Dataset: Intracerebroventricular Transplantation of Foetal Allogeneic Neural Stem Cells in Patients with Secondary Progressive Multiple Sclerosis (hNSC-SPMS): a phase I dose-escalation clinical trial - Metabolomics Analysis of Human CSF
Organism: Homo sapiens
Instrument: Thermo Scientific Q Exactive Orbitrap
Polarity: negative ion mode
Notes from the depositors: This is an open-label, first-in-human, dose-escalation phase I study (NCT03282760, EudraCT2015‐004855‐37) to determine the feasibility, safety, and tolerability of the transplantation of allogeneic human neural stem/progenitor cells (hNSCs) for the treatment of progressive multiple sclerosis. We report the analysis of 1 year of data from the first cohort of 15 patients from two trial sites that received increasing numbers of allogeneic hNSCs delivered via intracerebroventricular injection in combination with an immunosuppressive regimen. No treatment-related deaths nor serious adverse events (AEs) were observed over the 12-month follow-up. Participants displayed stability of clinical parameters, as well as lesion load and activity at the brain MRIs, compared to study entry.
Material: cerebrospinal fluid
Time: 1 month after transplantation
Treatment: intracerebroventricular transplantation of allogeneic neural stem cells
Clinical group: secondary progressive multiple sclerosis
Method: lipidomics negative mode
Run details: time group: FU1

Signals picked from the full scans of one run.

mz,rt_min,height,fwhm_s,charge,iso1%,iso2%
241.119,4.48,8.1e3,6,-,-,-
187.133,4.48,7.7e3,7,-,-,-
135.044,4.48,7.6e3,4,-,-,-
225.926,4.48,6.1e4,65,-,-,-
498.094,4.48,4.4e4,32,-,-,-
453.169,4.48,4.4e4,58,1,29,-
477.214,4.48,3.6e4,43,-,-,-
165.837,4.48,3.6e4,58,-,-,-
288.996,4.48,2.7e4,28,-,-,-
500.091,4.48,2.5e4,31,-,-,-
455.202,4.48,1.4e4,26,-,-,-
290.969,4.48,1.4e4,25,-,-,-
170.910,4.48,1.2e4,38,-,-,-
167.834,4.48,1.2e4,44,-,-,-
292.026,4.48,1.1e4,8,-,-,-
673.099,4.48,9.3e3,6,-,-,-
321.051,4.48,8.7e3,15,-,-,-
257.176,4.48,7.7e3,5,-,-,-
243.053,4.48,7.7e3,4,-,-,-
265.148,4.49,5.7e4,69,-,-,-
139.006,4.49,4.2e4,64,-,-,-
200.904,4.49,1.9e4,54,-,-,-
438.177,4.49,1.5e4,28,-,-,-
154.933,4.49,1.3e4,30,-,-,-
391.192,4.49,1.1e4,15,-,-,-
233.155,4.49,1.1e4,34,-,-,-
210.124,4.49,9.7e3,7,-,-,-
166.993,4.50,3.4e4,81,-,-,-
519.297,4.50,1.9e4,30,-,-,-
309.175,4.50,1.4e4,65,-,-,-
197.930,4.50,1.2e4,35,-,-,-
237.950,4.50,1.2e4,22,-,-,-
859.708,4.50,1.1e4,8,-,-,-
429.124,4.50,8.3e3,4,-,-,-
165.058,4.51,1.7e4,36,-,-,-
239.159,4.51,1.5e4,27,-,-,-
200.129,4.51,8.8e3,6,-,-,-
171.077,4.51,8.8e3,11,-,-,-
596.103,4.51,8.2e3,5,-,-,-
242.176,4.51,5.5e4,80,-,-,-
212.927,4.51,1.7e4,28,-,-,-
292.062,4.51,1.0e4,15,-,-,-
279.233,4.51,8.3e3,5,-,-,-
291.200,4.52,6.1e4,67,-,-,-
567.007,4.53,2.5e4,26,-,-,-
211.953,4.53,2.2e4,30,-,-,-
649.010,4.53,1.9e4,25,-,-,-
478.217,4.53,1.4e4,40,-,-,-
468.289,4.53,9.1e3,4,-,-,-
206.093,4.53,8.2e3,2,-,-,-
236.977,4.53,2.0e4,29,-,-,-
195.969,4.53,1.1e4,48,-,-,-
126.055,4.53,1.1e4,3,-,-,-
203.990,4.53,8.9e3,7,-,-,-
234.125,4.53,7.6e3,3,-,-,-
501.206,4.54,3.5e4,30,-,-,-
215.129,4.54,7.3e3,4,-,-,-
302.148,4.55,1.7e4,36,-,-,-
162.019,4.55,7.7e3,10,-,-,-
171.888,4.56,2.7e4,56,-,-,-
376.185,4.56,1.9e4,56,-,-,-
245.984,4.56,7.9e3,5,-,-,-
156.990,4.56,7.6e3,6,-,-,-
421.187,4.56,6.7e4,68,-,-,-
198.907,4.56,5.0e4,60,-,-,-
206.974,4.56,3.3e4,40,-,-,-
701.334,4.56,2.1e4,51,-,-,-
326.188,4.56,1.6e4,66,-,-,-
454.209,4.56,1.1e4,23,-,-,-
285.114,4.56,8.4e3,5,-,-,-
215.093,4.56,7.4e3,4,-,-,-
437.209,4.57,3.6e4,60,-,-,-
573.109,4.57,2.5e4,27,-,-,-
503.202,4.57,1.2e4,26,-,-,-
359.150,4.57,1.1e4,26,-,-,-
490.254,4.57,1.0e4,20,-,-,-
388.177,4.57,7.7e3,7,-,-,-
567.297,4.58,1.6e4,35,-,-,-
285.271,4.58,1.0e4,10,-,-,-
478.253,4.59,6.7e4,64,-,-,-
312.173,4.59,1.8e4,61,-,-,-
282.252,4.59,1.0e4,11,-,-,-
194.093,4.59,9.0e3,4,-,-,-
320.998,4.59,1.7e4,29,-,-,-
702.337,4.59,1.0e4,11,-,-,-
453.205,4.60,3.1e4,34,-,-,-
292.204,4.60,1.3e4,56,-,-,-
408.268,4.60,9.6e3,11,-,-,-
142.019,4.60,9.0e3,17,-,-,-
347.974,4.60,7.5e3,3,-,-,-
134.046,4.60,6.9e3,5,-,-,-
527.257,4.61,1.9e4,34,-,-,-
205.090,4.61,1.4e4,64,-,-,-
222.988,4.61,9.5e3,5,-,-,-
193.854,4.61,8.9e3,4,-,-,-
715.039,4.61,8.7e3,11,-,-,-
241.119,4.61,8.1e3,4,-,-,-
683.324,4.61,7.6e3,3,-,-,-
305.216,4.62,2.0e4,65,-,-,-
213.926,4.62,9.9e3,6,-,-,-
126.055,4.62,8.6e3,8,-,-,-
445.240,4.62,8.6e3,4,-,-,-
187.108,4.62,7.6e3,5,-,-,-
207.139,4.62,9.4e3,3,-,-,-
473.219,4.62,9.2e3,4,-,-,-
173.885,4.63,1.9e4,54,-,-,-
209.085,4.63,1.3e4,61,-,-,-
615.297,4.63,8.5e3,4,-,-,-
449.062,4.63,7.5e3,4,-,-,-
199.097,4.63,6.7e3,4,-,-,-
357.142,4.64,1.2e4,39,-,-,-
340.204,4.64,1.0e4,21,-,-,-
787.673,4.64,7.4e3,2,-,-,-
289.033,4.65,1.6e4,9,-,-,-
413.223,4.65,8.7e3,4,-,-,-
385.173,4.65,8.6e3,4,-,-,-
221.067,4.65,7.9e3,9,-,-,-
305.023,4.66,7.5e4,31,-,-,-
273.979,4.66,2.0e4,22,-,-,-
664.984,4.66,9.9e3,25,-,-,-
497.168,4.66,7.6e3,5,-,-,-
859.708,4.66,6.4e3,4,-,-,-
216.880,4.67,2.8e4,28,-,-,-
403.001,4.67,2.3e4,29,-,-,-
205.961,4.67,2.0e4,48,-,-,-
265.947,4.67,1.5e4,29,-,-,-
520.393,4.67,9.7e3,6,-,-,-
225.186,4.67,7.8e3,7,-,-,-
243.899,4.67,8.3e4,26,-,-,-
195.933,4.67,3.3e4,45,-,-,-
161.913,4.67,9.1e3,4,-,-,-
231.090,4.67,9.1e3,8,-,-,-
377.967,4.68,9.2e3,5,-,-,-
135.044,4.68,7.2e3,3,-,-,-
179.955,4.69,3.1e4,39,-,-,-
189.861,4.69,2.5e4,40,-,-,-
279.040,4.69,1.5e4,40,-,-,-
205.997,4.69,1.3e4,33,-,-,-
159.102,4.69,8.3e3,18,-,-,-
337.945,4.69,8.1e3,2,-,-,-
171.066,4.69,6.9e3,4,-,-,-
334.971,4.70,4.3e4,4,1,20,43
163.839,4.70,3.2e4,54,-,-,-
222.952,4.70,2.5e4,50,-,-,-
192.994,4.70,1.7e4,35,-,-,-
178.942,4.70,1.7e4,30,-,-,-
320.955,4.70,1.6e4,7,-,-,-
330.984,4.70,1.5e4,3,-,-,-
162.965,4.70,1.5e4,30,-,-,-
347.974,4.70,1.3e4,4,-,-,-
176.980,4.70,1.1e5,30,1,11,39
192.958,4.70,1.1e5,29,-,-,-
374.993,4.70,9.4e4,3,1,10,-
219.977,4.70,8.5e4,30,-,-,-
204.000,4.70,7.3e4,31,-,-,-
345.000,4.70,7.2e4,3,1,17,-
220.996,4.70,5.6e4,5,-,-,-
329.022,4.70,4.3e4,3,1,29,30
361.990,4.70,3.8e4,3,-,-,-
194.955,4.70,3.6e4,31,-,-,-
360.977,4.70,2.7e4,3,-,-,-
189.007,4.70,2.4e4,6,-,-,-
394.982,4.70,2.3e4,3,-,-,-
393.963,4.70,1.9e4,6,-,-,-
190.859,4.70,1.9e4,29,-,-,-
188.010,4.70,1.8e4,7,-,-,-
350.948,4.70,1.7e4,4,-,-,-
501.027,4.70,1.6e4,3,-,-,-
247.014,4.70,1.6e4,26,-,-,-
320.990,4.70,1.5e4,3,-,-,-
554.347,4.70,1.3e4,7,-,-,-
188.971,4.70,1.2e4,19,-,-,-
172.993,4.70,1.1e4,16,-,-,-
517.005,4.70,1.1e4,2,-,-,-
220.014,4.70,1.1e4,50,-,-,-
279.076,4.70,1.0e4,3,-,-,-
304.978,4.70,9.3e3,3,-,-,-
275.045,4.70,9.3e3,20,-,-,-
157.035,4.71,3.8e4,5,-,-,-
379.004,4.71,3.3e4,3,1,37,-
174.992,4.71,2.3e4,7,-,-,-
346.012,4.71,2.1e4,3,-,-,-
212.948,4.71,1.4e4,3,-,-,-
427.003,4.71,1.2e4,2,-,-,-
394.962,4.71,1.2e4,2,-,-,-
274.962,4.71,8.0e3,2,-,-,-
237.992,4.72,4.3e4,4,-,-,-
441.018,4.72,3.8e4,3,-,-,-
269.013,4.72,3.7e4,4,-,-,-
378.984,4.72,3.0e4,3,-,-,-
392.966,4.72,2.9e4,3,-,-,-
222.977,4.72,2.8e4,4,-,-,-
194.981,4.72,2.6e4,3,-,-,-
425.041,4.72,2.5e4,3,-,-,-
377.986,4.72,2.4e4,6,-,-,-
243.953,4.72,1.6e4,16,-,-,-
434.219,4.72,1.5e4,12,-,-,-
258.984,4.72,1.4e4,3,-,-,-
507.044,4.72,1.3e4,2,-,-,-
456.996,4.72,1.3e4,2,-,-,-
476.985,4.72,1.3e4,2,-,-,-
364.989,4.72,1.1e4,3,-,-,-
301.981,4.72,9.9e3,2,-,-,-
299.007,4.72,1.1e5,3,1,10,-
238.990,4.72,4.8e4,4,-,-,-
376.988,4.72,4.7e4,4,-,-,-
381.011,4.72,4.2e4,3,-,-,-
400.999,4.72,3.7e4,3,-,-,-
303.023,4.72,3.3e4,3,-,-,-
178.950,4.72,3.2e4,2,-,-,-
318.994,4.72,3.0e4,4,1,28,-
284.991,4.72,2.3e4,3,-,-,-
194.928,4.72,2.1e4,2,-,-,-
254.949,4.72,2.1e4,3,-,-,-
174.954,4.72,2.0e4,31,-,-,-
341.109,4.72,1.8e4,4,-,-,-
366.994,4.72,1.4e4,2,-,-,-
351.017,4.72,1.4e4,2,-,-,-
474.969,4.72,1.0e4,2,-,-,-
352.933,4.72,8.7e3,2,-,-,-
365.032,4.73,6.5e4,2,1,23,-
316.979,4.73,4.2e4,3,-,-,-
238.892,4.73,4.1e4,3,-,-,-
325.017,4.73,3.5e4,2,-,-,-
238.969,4.73,3.2e4,27,-,-,-
260.954,4.73,3.2e4,2,-,-,-
161.010,4.73,2.8e4,3,-,-,-
447.036,4.73,2.7e4,2,-,-,-
398.982,4.73,2.6e4,3,-,-,-
142.019,4.73,2.5e4,13,-,-,-
271.941,4.73,2.3e4,4,-,-,-
243.014,4.73,2.2e4,2,-,-,-
317.977,4.73,2.1e4,3,-,-,-
407.021,4.73,2.1e4,3,-,-,-
260.874,4.73,1.9e4,3,-,-,-
127.000,4.73,1.9e4,2,-,-,-
172.957,4.73,1.9e4,2,-,-,-
463.013,4.73,1.8e4,2,-,-,-
190.985,4.73,1.6e4,29,-,-,-
215.005,4.73,1.6e4,3,-,-,-
229.930,4.73,1.6e4,4,-,-,-
168.002,4.73,1.4e4,3,-,-,-
263.013,4.73,1.4e4,4,-,-,-
196.994,4.73,1.3e4,3,-,-,-
480.986,4.73,1.1e4,5,-,-,-
240.969,4.73,1.1e4,16,-,-,-
373.011,4.73,1.1e4,2,-,-,-
211.919,4.73,1.0e4,2,-,-,-
141.052,4.74,5.2e4,9,-,-,-
400.977,4.74,1.3e4,3,-,-,-
181.009,4.74,1.0e4,3,-,-,-
174.933,4.74,9.4e3,6,-,-,-
341.209,4.74,8.6e3,5,-,-,-
364.951,4.74,8.1e3,4,-,-,-
525.113,4.74,7.9e3,3,-,-,-
223.120,4.75,9.9e3,4,-,-,-
272.151,4.75,9.2e3,11,-,-,-
214.108,4.75,6.9e3,4,-,-,-
159.975,4.76,3.6e4,19,-,-,-
156.980,4.76,1.4e4,40,-,-,-
204.124,4.76,9.8e3,7,-,-,-
596.122,4.76,9.5e3,16,-,-,-
238.145,4.76,8.9e3,7,-,-,-
286.203,4.76,8.1e3,6,-,-,-
187.087,4.76,7.9e3,5,-,-,-
199.097,4.76,7.8e3,11,-,-,-
184.134,4.76,7.7e3,3,-,-,-
146.081,4.76,7.5e3,2,-,-,-
224.148,4.76,7.0e3,5,-,-,-
229.164,4.76,6.4e3,4,-,-,-
252.135,4.76,6.0e3,3,-,-,-
315.193,4.76,8.0e3,3,-,-,-
134.060,4.76,7.5e3,2,-,-,-
210.066,4.76,7.4e3,6,-,-,-
232.155,4.76,6.9e3,3,-,-,-
235.109,4.76,6.8e3,4,-,-,-
345.016,4.77,1.9e4,9,-,-,-
194.082,4.77,9.0e3,15,-,-,-
282.995,4.77,8.4e3,6,-,-,-
179.056,4.77,8.2e3,7,-,-,-
411.024,4.78,1.2e4,9,-,-,-
300.044,4.78,1.0e4,24,-,-,-
448.083,4.78,8.3e3,4,-,-,-
283.192,4.78,7.2e3,6,-,-,-
247.018,4.79,1.8e4,13,-,-,-
543.120,4.79,9.6e3,8,-,-,-
221.067,4.79,7.8e3,13,-,-,-
505.052,4.79,7.7e3,7,-,-,-
172.142,4.79,7.5e3,5,-,-,-
187.108,4.79,6.9e3,4,-,-,-
433.067,4.79,1.2e4,12,-,-,-
669.121,4.79,8.7e3,12,-,-,-
583.102,4.79,8.1e3,5,-,-,-
142.050,4.79,7.8e3,7,-,-,-
261.136,4.79,5.6e3,4,-,-,-
595.101,4.80,2.6e4,8,1,51,45
432.124,4.80,2.0e4,20,-,-,-
410.987,4.80,1.7e4,12,-,-,-
433.121,4.80,1.1e4,15,-,-,-
257.176,4.80,7.8e3,11,-,-,-
491.091,4.80,6.6e3,6,-,-,-
803.161,4.80,5.7e3,3,-,-,-
673.099,4.81,3.0e4,7,1,30,-
431.033,4.81,1.1e4,13,-,-,-
352.982,4.81,8.9e3,10,-,-,-
417.323,4.81,8.1e3,2,-,-,-
438.822,4.81,7.9e3,11,-,-,-
131.060,4.81,7.2e3,5,-,-,-
361.260,4.81,7.2e3,7,-,-,-
655.160,4.81,6.7e3,7,-,-,-
289.167,4.81,6.4e3,5,-,-,-
201.858,4.81,6.3e3,4,-,-,-
242.039,4.81,5.6e3,4,-,-,-
159.945,4.81,4.9e3,4,-,-,-
581.105,4.81,2.7e4,7,1,46,-
434.949,4.81,1.0e4,15,-,-,-
507.086,4.81,1.0e4,13,-,-,-
243.053,4.81,8.7e3,12,-,-,-
150.988,4.81,8.1e3,13,-,-,-
225.150,4.81,7.8e3,9,-,-,-
283.228,4.81,7.6e3,10,-,-,-
368.977,4.81,7.2e3,11,-,-,-
674.129,4.81,7.1e3,5,-,-,-
200.940,4.81,6.1e3,2,-,-,-
285.207,4.81,6.0e3,3,-,-,-
388.099,4.81,5.5e3,3,-,-,-
522.084,4.82,8.7e4,6,-,-,-
523.081,4.82,5.3e4,7,1,37,-
389.291,4.82,3.4e4,9,1,31,-
611.133,4.82,1.1e4,10,-,-,-
270.252,4.82,9.2e3,14,-,-,-
270.979,4.82,8.3e3,8,-,-,-
1279.997,4.82,6.7e3,5,-,-,-
516.952,4.82,6.0e3,5,-,-,-
168.077,4.82,6.0e3,6,-,-,-
375.025,4.82,5.9e3,4,-,-,-
169.123,4.82,5.8e3,3,-,-,-
672.100,4.83,3.1e4,8,-,-,-
449.044,4.83,2.9e4,6,1,31,-
392.074,4.83,1.1e4,13,-,-,-
239.446,4.83,7.7e3,3,-,-,-
377.004,4.83,7.5e3,6,-,-,-
256.866,4.83,6.4e3,9,-,-,-
181.009,4.83,6.1e3,5,-,-,-
223.376,4.83,2.3e4,4,-,-,-
747.137,4.83,8.8e3,9,-,-,-
227.029,4.83,7.9e3,4,-,-,-
139.075,4.83,7.1e3,6,-,-,-
437.208,4.83,7.0e3,5,-,-,-
404.093,4.83,5.8e3,5,-,-,-
282.252,4.84,4.9e3,4,-,-,-
671.100,4.85,5.1e4,8,-,-,-
317.073,4.85,9.9e3,6,-,-,-
214.108,4.85,7.6e3,7,-,-,-
182.861,4.85,7.3e3,2,-,-,-
331.959,4.85,6.3e3,11,-,-,-
222.679,4.86,1.7e4,6,-,-,-
176.858,4.86,6.6e3,5,-,-,-
449.062,4.86,9.2e3,11,-,-,-
407.020,4.86,8.1e3,3,-,-,-
222.936,4.86,7.9e3,7,-,-,-
239.165,4.86,6.8e3,4,-,-,-
236.104,4.87,7.4e3,8,-,-,-
277.156,4.87,6.2e3,4,-,-,-
180.066,4.87,5.6e3,3,-,-,-
193.109,4.88,5.4e3,3,-,-,-
274.863,4.88,5.3e3,4,-,-,-
196.901,4.88,1.0e4,12,-,-,-
301.006,4.88,6.5e3,7,-,-,-
134.035,4.88,6.0e3,3,-,-,-
247.145,4.88,5.6e3,2,-,-,-
179.860,4.88,5.0e3,6,-,-,-
130.086,4.89,9.2e3,12,-,-,-
376.907,4.89,8.8e3,10,-,-,-
201.113,4.89,8.4e3,14,-,-,-
254.221,4.89,6.7e3,7,-,-,-
250.145,4.89,6.3e3,4,-,-,-
261.146,4.89,6.1e3,3,-,-,-
200.092,4.89,5.9e3,5,-,-,-
266.862,4.90,6.9e3,7,-,-,-
172.957,4.90,6.5e3,5,-,-,-
167.071,4.90,6.0e3,3,-,-,-
145.086,4.91,6.8e3,10,-,-,-
194.883,4.91,4.5e3,4,-,-,-
221.025,4.91,8.7e3,12,-,-,-
212.849,4.91,5.6e3,7,-,-,-
334.897,4.92,7.8e3,3,-,-,-
213.113,4.92,6.2e3,11,-,-,-
137.035,4.93,6.2e3,6,-,-,-
238.145,4.93,6.3e3,3,-,-,-
131.070,4.93,4.8e3,3,-,-,-
158.126,4.94,5.9e3,5,-,-,-
225.149,4.95,6.5e3,3,-,-,-
215.140,4.96,5.7e3,2,-,-,-
